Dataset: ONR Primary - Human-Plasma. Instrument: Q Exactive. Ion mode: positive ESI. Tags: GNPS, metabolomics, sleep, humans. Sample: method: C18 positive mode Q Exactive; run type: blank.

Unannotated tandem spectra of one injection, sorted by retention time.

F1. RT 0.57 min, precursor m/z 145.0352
Peak: 84.9598, Intensity: 125
Peak: 97.0077, Intensity: 126
Peak: 122.0192, Intensity: 1000

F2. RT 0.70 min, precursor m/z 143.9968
Peak: 84.9598, Intensity: 1000
Peak: 97.0076, Intensity: 197
Peak: 102.9703, Intensity: 272
Peak: 120.0236, Intensity: 474
Peak: 120.9807, Intensity: 129
Peak: 122.0192, Intensity: 521

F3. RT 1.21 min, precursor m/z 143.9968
Peak: 84.9598, Intensity: 1000
Peak: 97.0076, Intensity: 181
Peak: 102.9702, Intensity: 238
Peak: 120.0235, Intensity: 493
Peak: 120.9806, Intensity: 131
Peak: 122.0192, Intensity: 601

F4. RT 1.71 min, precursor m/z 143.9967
Peak: 84.9597, Intensity: 1000
Peak: 97.0075, Intensity: 172
Peak: 102.9702, Intensity: 228
Peak: 120.0235, Intensity: 361
Peak: 120.9807, Intensity: 108
Peak: 122.0192, Intensity: 527

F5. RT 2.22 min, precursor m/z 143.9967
Peak: 56.9652, Intensity: 40
Peak: 78.9972, Intensity: 48
Peak: 84.9598, Intensity: 1000
Peak: 97.0076, Intensity: 270
Peak: 102.9702, Intensity: 234
Peak: 120.0235, Intensity: 698
Peak: 120.9808, Intensity: 109
Peak: 121.9665, Intensity: 48
Peak: 122.0192, Intensity: 853

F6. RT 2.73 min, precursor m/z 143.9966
Peak: 78.9971, Intensity: 48
Peak: 84.9597, Intensity: 918
Peak: 97.0076, Intensity: 305
Peak: 102.0126, Intensity: 60
Peak: 102.9702, Intensity: 215
Peak: 120.0235, Intensity: 672
Peak: 120.9806, Intensity: 104
Peak: 121.9660, Intensity: 72
Peak: 122.0191, Intensity: 1000

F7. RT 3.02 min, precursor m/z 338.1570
Peak: 52.8631, Intensity: 15
Peak: 53.8110, Intensity: 15
Peak: 55.3202, Intensity: 16
Peak: 57.4221, Intensity: 15
Peak: 133.4911, Intensity: 18
Peak: 156.2541, Intensity: 21
Peak: 338.1578, Intensity: 1000

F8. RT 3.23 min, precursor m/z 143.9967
Peak: 60.9580, Intensity: 53
Peak: 78.9971, Intensity: 43
Peak: 84.9598, Intensity: 708
Peak: 97.0076, Intensity: 237
Peak: 102.9702, Intensity: 184
Peak: 120.0235, Intensity: 563
Peak: 120.9809, Intensity: 97
Peak: 121.9660, Intensity: 87
Peak: 122.0191, Intensity: 1000

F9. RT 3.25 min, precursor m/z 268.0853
Peak: 69.0330, Intensity: 52
Peak: 227.0586, Intensity: 583
Peak: 245.0694, Intensity: 1000
Peak: 255.8822, Intensity: 55
Peak: 263.0802, Intensity: 412

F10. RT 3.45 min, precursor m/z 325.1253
Peak: 51.9590, Intensity: 54
Peak: 60.0790, Intensity: 57
Peak: 73.8987, Intensity: 79
Peak: 80.0444, Intensity: 62
Peak: 100.0416, Intensity: 68
Peak: 104.9043, Intensity: 60
Peak: 149.1954, Intensity: 78
Peak: 309.6620, Intensity: 86
Peak: 325.1252, Intensity: 1000

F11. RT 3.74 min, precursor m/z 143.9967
Peak: 60.9580, Intensity: 54
Peak: 84.9597, Intensity: 672
Peak: 97.0076, Intensity: 242
Peak: 102.9701, Intensity: 151
Peak: 120.0235, Intensity: 489
Peak: 120.9807, Intensity: 74
Peak: 121.9659, Intensity: 55
Peak: 122.0191, Intensity: 1000

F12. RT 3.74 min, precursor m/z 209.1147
Peak: 84.9596, Intensity: 1000
Peak: 102.9697, Intensity: 98
Peak: 104.0426, Intensity: 63
Peak: 104.0503, Intensity: 54
Peak: 143.9975, Intensity: 219
Peak: 149.0592, Intensity: 132
Peak: 209.1147, Intensity: 327

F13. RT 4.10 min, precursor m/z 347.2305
Peak: 53.8974, Intensity: 43
Peak: 54.9274, Intensity: 48
Peak: 80.9476, Intensity: 86
Peak: 105.0695, Intensity: 79
Peak: 225.1501, Intensity: 55
Peak: 347.2308, Intensity: 1000

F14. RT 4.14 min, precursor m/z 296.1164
Peak: 84.9596, Intensity: 127
Peak: 135.0224, Intensity: 69
Peak: 158.9279, Intensity: 109
Peak: 176.9377, Intensity: 138
Peak: 204.9337, Intensity: 80
Peak: 214.9167, Intensity: 99
Peak: 214.9918, Intensity: 63
Peak: 222.9430, Intensity: 99
Peak: 232.9277, Intensity: 1000
Peak: 250.9397, Intensity: 439
Peak: 251.0792, Intensity: 61
Peak: 255.0908, Intensity: 156
Peak: 273.1005, Intensity: 386
Peak: 291.1110, Intensity: 296

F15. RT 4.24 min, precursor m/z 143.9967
Peak: 60.9580, Intensity: 93
Peak: 79.0180, Intensity: 119
Peak: 84.9597, Intensity: 569
Peak: 88.0232, Intensity: 80
Peak: 97.0075, Intensity: 221
Peak: 102.9702, Intensity: 150
Peak: 120.0235, Intensity: 416
Peak: 120.9807, Intensity: 67
Peak: 121.9660, Intensity: 66
Peak: 122.0190, Intensity: 1000

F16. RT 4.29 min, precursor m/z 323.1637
Peak: 98.8972, Intensity: 62
Peak: 282.1374, Intensity: 230
Peak: 300.1481, Intensity: 1000
Peak: 318.1576, Intensity: 157

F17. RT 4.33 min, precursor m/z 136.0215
Peak: 79.0543, Intensity: 25
Peak: 85.1203, Intensity: 19
Peak: 91.0535, Intensity: 29
Peak: 93.0698, Intensity: 39
Peak: 107.0853, Intensity: 49
Peak: 121.0890, Intensity: 39
Peak: 136.0215, Intensity: 1000

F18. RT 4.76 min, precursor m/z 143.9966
Peak: 60.9580, Intensity: 85
Peak: 62.9293, Intensity: 124
Peak: 79.0180, Intensity: 211
Peak: 84.9597, Intensity: 558
Peak: 88.0231, Intensity: 150
Peak: 97.0076, Intensity: 231
Peak: 102.9702, Intensity: 145
Peak: 103.9553, Intensity: 84
Peak: 120.0234, Intensity: 354
Peak: 120.9808, Intensity: 60
Peak: 121.9660, Intensity: 669
Peak: 122.0191, Intensity: 1000

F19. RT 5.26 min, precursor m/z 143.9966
Peak: 56.9651, Intensity: 86
Peak: 60.9580, Intensity: 99
Peak: 62.9293, Intensity: 99
Peak: 70.0128, Intensity: 116
Peak: 79.0180, Intensity: 957
Peak: 84.9597, Intensity: 564
Peak: 88.0231, Intensity: 581
Peak: 97.0075, Intensity: 157
Peak: 102.9701, Intensity: 119
Peak: 103.9555, Intensity: 76
Peak: 120.0233, Intensity: 265
Peak: 121.9660, Intensity: 777
Peak: 122.0191, Intensity: 1000

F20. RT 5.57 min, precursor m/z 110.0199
Peak: 77.9989, Intensity: 54
Peak: 87.0041, Intensity: 1000
Peak: 96.0093, Intensity: 143

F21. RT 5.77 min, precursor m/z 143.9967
Peak: 56.9652, Intensity: 67
Peak: 60.9581, Intensity: 111
Peak: 62.9295, Intensity: 155
Peak: 70.0128, Intensity: 69
Peak: 79.0181, Intensity: 602
Peak: 84.9599, Intensity: 486
Peak: 88.0232, Intensity: 347
Peak: 97.0077, Intensity: 114
Peak: 102.9703, Intensity: 100
Peak: 103.9556, Intensity: 87
Peak: 120.0236, Intensity: 217
Peak: 120.9648, Intensity: 41
Peak: 121.9662, Intensity: 1000
Peak: 122.0193, Intensity: 678

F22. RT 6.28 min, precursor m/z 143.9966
Peak: 56.9652, Intensity: 87
Peak: 60.9580, Intensity: 104
Peak: 62.9294, Intensity: 166
Peak: 70.0128, Intensity: 112
Peak: 79.0180, Intensity: 590
Peak: 84.9597, Intensity: 383
Peak: 88.0232, Intensity: 509
Peak: 97.0075, Intensity: 89
Peak: 102.9701, Intensity: 97
Peak: 103.9555, Intensity: 128
Peak: 120.0236, Intensity: 122
Peak: 120.9649, Intensity: 91
Peak: 121.9661, Intensity: 1000
Peak: 122.0191, Intensity: 436

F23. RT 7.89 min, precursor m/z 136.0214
Peak: 56.9037, Intensity: 16
Peak: 70.9422, Intensity: 18
Peak: 82.9553, Intensity: 18
Peak: 91.0540, Intensity: 29
Peak: 93.0699, Intensity: 22
Peak: 107.0857, Intensity: 40
Peak: 109.0759, Intensity: 35
Peak: 136.0216, Intensity: 1000

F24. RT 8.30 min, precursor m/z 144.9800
Peak: 62.9294, Intensity: 191
Peak: 103.9555, Intensity: 112
Peak: 121.9661, Intensity: 1000

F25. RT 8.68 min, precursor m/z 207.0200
Peak: 80.9479, Intensity: 122
Peak: 113.9636, Intensity: 68
Peak: 115.9640, Intensity: 1000
Peak: 116.9718, Intensity: 60
Peak: 133.9746, Intensity: 370
Peak: 165.9907, Intensity: 54
Peak: 184.0016, Intensity: 127

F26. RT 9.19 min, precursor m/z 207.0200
Peak: 115.9640, Intensity: 1000
Peak: 116.9715, Intensity: 57
Peak: 133.9746, Intensity: 383
Peak: 165.9908, Intensity: 76
Peak: 184.0014, Intensity: 127

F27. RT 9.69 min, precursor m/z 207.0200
Peak: 115.9640, Intensity: 1000
Peak: 116.9718, Intensity: 50
Peak: 133.9745, Intensity: 335
Peak: 156.9906, Intensity: 47
Peak: 165.9909, Intensity: 74
Peak: 184.0012, Intensity: 125

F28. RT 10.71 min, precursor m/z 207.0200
Peak: 115.9640, Intensity: 1000
Peak: 116.9719, Intensity: 47
Peak: 133.9745, Intensity: 418
Peak: 156.9905, Intensity: 40
Peak: 165.9906, Intensity: 79
Peak: 184.0014, Intensity: 116

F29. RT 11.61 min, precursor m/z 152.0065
Peak: 88.0042, Intensity: 1000
Peak: 89.0021, Intensity: 69
Peak: 97.0095, Intensity: 684
Peak: 98.0073, Intensity: 67
Peak: 100.0131, Intensity: 51
Peak: 111.0197, Intensity: 68
Peak: 115.9640, Intensity: 120
Peak: 133.9741, Intensity: 88
Peak: 138.9798, Intensity: 57

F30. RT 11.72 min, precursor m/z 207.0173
Peak: 115.9640, Intensity: 1000
Peak: 133.9744, Intensity: 335
Peak: 165.1133, Intensity: 120
Peak: 166.0971, Intensity: 48
Peak: 184.0014, Intensity: 92

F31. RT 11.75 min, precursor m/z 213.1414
Peak: 90.9032, Intensity: 90
Peak: 129.0480, Intensity: 260
Peak: 131.0266, Intensity: 32
Peak: 131.9296, Intensity: 319
Peak: 145.0428, Intensity: 399
Peak: 149.9403, Intensity: 725
Peak: 172.9564, Intensity: 41
Peak: 179.1002, Intensity: 48
Peak: 195.1313, Intensity: 218
Peak: 197.1106, Intensity: 110
Peak: 213.1415, Intensity: 1000

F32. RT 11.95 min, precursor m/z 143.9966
Peak: 56.9653, Intensity: 88
Peak: 60.9581, Intensity: 95
Peak: 61.9282, Intensity: 71
Peak: 62.9294, Intensity: 169
Peak: 70.0128, Intensity: 64
Peak: 79.0181, Intensity: 667
Peak: 84.9598, Intensity: 596
Peak: 88.0232, Intensity: 446
Peak: 97.0077, Intensity: 72
Peak: 102.9702, Intensity: 148
Peak: 103.9554, Intensity: 103
Peak: 116.9716, Intensity: 43
Peak: 119.9683, Intensity: 41
Peak: 120.0236, Intensity: 106
Peak: 120.9649, Intensity: 299
Peak: 120.9802, Intensity: 84
Peak: 121.9661, Intensity: 1000
Peak: 122.0192, Intensity: 449

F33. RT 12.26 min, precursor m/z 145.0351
Peak: 62.9294, Intensity: 44
Peak: 84.9597, Intensity: 86
Peak: 97.0076, Intensity: 102
Peak: 121.9661, Intensity: 231
Peak: 122.0192, Intensity: 1000
